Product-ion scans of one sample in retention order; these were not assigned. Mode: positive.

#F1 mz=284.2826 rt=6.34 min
x=284.281 y=100; x=102.064 y=7; x=97.071 y=5; x=95.056 y=3; x=88.045 y=11

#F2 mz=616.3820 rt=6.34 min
x=616.382 y=100; x=613.425 y=2; x=602.025 y=1; x=562.327 y=2; x=561.319 y=5; x=560.318 y=10; x=558.016 y=12; x=540.004 y=37;
x=495.996 y=2; x=477.984 y=14; x=475.985 y=10; x=457.978 y=4; x=455.982 y=8; x=415.963 y=4; x=413.970 y=6; x=395.961 y=1;
x=393.963 y=9; x=353.946 y=2; x=351.954 y=4; x=333.940 y=1; x=331.944 y=6; x=311.937 y=2; x=290.916 y=1; x=289.932 y=3;
x=287.936 y=3; x=274.918 y=2; x=269.924 y=2; x=125.966 y=2

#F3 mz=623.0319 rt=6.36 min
x=623.031 y=91; x=558.015 y=33; x=541.006 y=9; x=540.004 y=100; x=477.985 y=39; x=475.989 y=21; x=457.978 y=5; x=455.983 y=20;
x=415.967 y=13; x=413.970 y=16; x=395.961 y=4; x=393.963 y=21; x=373.959 y=4; x=353.947 y=5; x=351.951 y=8; x=331.943 y=13;
x=291.928 y=4; x=289.931 y=6; x=287.934 y=5; x=269.925 y=5

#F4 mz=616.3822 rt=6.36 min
x=616.382 y=100; x=562.330 y=2; x=561.321 y=4; x=560.319 y=10; x=558.016 y=7; x=540.004 y=22; x=504.251 y=1; x=487.253 y=1;
x=486.245 y=1; x=477.987 y=8; x=475.987 y=6; x=457.981 y=1; x=455.984 y=5; x=416.951 y=1; x=415.968 y=4; x=413.971 y=4;
x=393.965 y=6; x=391.967 y=1; x=373.961 y=1; x=351.950 y=2; x=331.942 y=2; x=329.949 y=2; x=311.935 y=1; x=292.913 y=1;
x=290.915 y=1; x=289.931 y=1; x=269.922 y=1; x=267.928 y=1

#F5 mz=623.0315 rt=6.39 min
x=623.031 y=83; x=558.015 y=31; x=541.007 y=10; x=540.004 y=100; x=478.983 y=4; x=477.986 y=36; x=475.990 y=21; x=457.979 y=5;
x=455.983 y=18; x=415.966 y=13; x=413.970 y=14; x=395.962 y=5; x=393.964 y=22; x=373.955 y=4; x=353.947 y=5; x=351.951 y=8;
x=331.944 y=11; x=329.948 y=4; x=289.931 y=7; x=269.924 y=4; x=125.965 y=4

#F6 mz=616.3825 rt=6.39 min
x=616.383 y=100; x=562.335 y=2; x=561.322 y=3; x=560.319 y=11; x=558.013 y=12; x=540.004 y=29; x=486.246 y=2; x=477.987 y=12;
x=475.989 y=8; x=457.978 y=3; x=455.981 y=5; x=415.965 y=4; x=413.969 y=5; x=395.957 y=2; x=393.962 y=10; x=373.962 y=2;
x=371.960 y=1; x=353.948 y=2; x=351.952 y=3; x=331.945 y=8; x=329.948 y=2; x=309.941 y=2; x=291.927 y=2; x=290.915 y=2;
x=289.931 y=3; x=287.935 y=2; x=269.926 y=2; x=125.966 y=1

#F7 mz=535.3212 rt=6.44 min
x=535.321 y=100; x=480.254 y=4; x=479.258 y=10; x=311.285 y=4; x=282.268 y=14; x=171.043 y=5

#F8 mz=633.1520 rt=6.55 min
x=633.150 y=100; x=431.089 y=3; x=373.086 y=5; x=361.017 y=7; x=360.022 y=6; x=359.018 y=5; x=358.059 y=5; x=357.059 y=29;
x=356.063 y=13; x=355.061 y=19; x=343.006 y=4; x=342.003 y=7; x=305.007 y=4; x=302.049 y=4; x=301.048 y=19; x=300.053 y=8;
x=299.046 y=8; x=286.998 y=8; x=285.997 y=5; x=284.998 y=11; x=267.985 y=3; x=227.027 y=6; x=226.023 y=4; x=225.030 y=12;
x=224.049 y=6; x=223.048 y=10; x=167.037 y=4; x=149.024 y=5

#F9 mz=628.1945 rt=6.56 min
x=625.036 y=14; x=429.080 y=9; x=373.073 y=10; x=372.094 y=9; x=371.091 y=13; x=360.017 y=12; x=359.018 y=23; x=358.060 y=9;
x=357.059 y=21; x=356.062 y=39; x=355.062 y=100; x=341.013 y=9; x=301.048 y=8; x=300.052 y=17; x=299.050 y=54; x=297.071 y=7;
x=286.995 y=8; x=285.999 y=13; x=284.997 y=41; x=281.039 y=13; x=266.986 y=12; x=226.027 y=7; x=225.027 y=28; x=224.048 y=11;
x=223.046 y=48; x=167.034 y=10; x=149.023 y=10; x=73.014 y=12

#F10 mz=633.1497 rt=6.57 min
x=633.150 y=100; x=432.078 y=3; x=431.081 y=3; x=373.083 y=4; x=361.018 y=10; x=360.020 y=3; x=359.057 y=3; x=359.016 y=5;
x=358.060 y=7; x=357.059 y=23; x=356.064 y=14; x=355.058 y=8; x=302.050 y=4; x=301.046 y=15; x=300.051 y=8; x=299.049 y=12;
x=287.000 y=5; x=285.997 y=5; x=284.998 y=8; x=283.037 y=4; x=281.037 y=5; x=268.980 y=3; x=266.986 y=5; x=227.024 y=3;
x=225.027 y=14; x=224.047 y=8; x=223.047 y=18; x=73.013 y=5

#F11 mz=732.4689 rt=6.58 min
x=732.468 y=100; x=730.452 y=25; x=678.404 y=1; x=677.407 y=2; x=676.404 y=5; x=675.395 y=1; x=674.386 y=2; x=620.341 y=1;
x=602.329 y=1; x=538.492 y=1; x=537.487 y=2; x=279.142 y=1; x=194.984 y=13; x=105.041 y=1

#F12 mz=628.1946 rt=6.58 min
x=625.031 y=12; x=429.082 y=9; x=371.094 y=17; x=361.019 y=6; x=360.019 y=8; x=359.020 y=23; x=357.061 y=17; x=356.061 y=35;
x=355.061 y=100; x=341.009 y=8; x=303.011 y=6; x=301.051 y=9; x=300.052 y=14; x=299.050 y=50; x=297.070 y=6; x=286.996 y=5;
x=285.998 y=11; x=284.997 y=47; x=281.039 y=12; x=266.984 y=13; x=226.025 y=7; x=225.027 y=34; x=224.046 y=9; x=223.047 y=52;
x=207.011 y=4; x=167.034 y=6; x=91.028 y=4; x=73.013 y=8

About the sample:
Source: Micrococcus sp.
MS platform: impact HD
Study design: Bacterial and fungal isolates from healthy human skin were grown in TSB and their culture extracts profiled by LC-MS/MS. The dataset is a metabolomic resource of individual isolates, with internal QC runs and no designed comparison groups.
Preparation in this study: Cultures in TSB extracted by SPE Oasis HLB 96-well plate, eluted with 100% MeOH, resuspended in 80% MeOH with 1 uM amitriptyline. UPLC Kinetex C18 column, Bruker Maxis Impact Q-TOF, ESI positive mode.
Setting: human skin isolate
Material: culture extract of skin isolate
Extract: SPE HLB, 100% MeOH elution
Medium: TSB
Dataset: Human Skin Microbiome Isolates
Tags: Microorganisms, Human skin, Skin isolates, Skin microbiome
